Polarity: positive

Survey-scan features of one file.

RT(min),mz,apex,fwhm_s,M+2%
6.19,130.010,1.9e1,9,-
6.22,111.518,1.2e1,7,-
6.23,111.984,2.4e1,8,-
6.23,114.968,1.0e1,5,-
6.24,342.312,2.3e1,5,-
6.25,802.221,7.4e0,4,-
6.26,761.208,6.1e0,5,-
6.27,208.944,1.0e1,6,-
6.27,112.518,8.1e0,8,-
6.27,140.957,7.1e0,3,-
6.27,153.984,6.1e0,4,-
6.28,100.510,1.5e1,15,-
6.29,154.989,2.7e1,12,-
6.29,599.173,1.7e1,3,-
6.30,481.312,1.8e1,4,-
6.30,156.972,1.5e1,7,-
6.32,689.195,3.6e1,4,-
6.33,179.143,2.9e1,4,-
6.33,331.085,1.1e1,5,-
6.33,177.049,7.5e0,4,-
6.33,301.254,1.9e1,4,-
6.34,112.017,3.4e1,39,-
6.34,714.288,9.1e0,4,-
6.35,481.304,1.9e1,4,-
6.35,100.506,1.5e1,6,-
6.36,241.887,1.3e1,6,-
6.37,111.518,1.1e1,7,-
6.37,143.960,1.0e1,3,-
6.38,100.012,6.1e0,7,-
6.38,102.011,1.0e1,4,-
6.40,126.958,9.9e0,3,-
6.40,574.163,8.3e0,4,-
6.42,832.137,3.4e1,6,-
6.42,169.980,2.4e1,10,-
6.42,825.306,2.2e1,3,-
6.42,867.293,1.5e1,4,-
6.42,1539.444,1.5e1,5,-
6.42,479.140,1.2e1,5,-
6.42,117.936,1.0e1,5,-
6.43,779.241,3.3e1,5,-
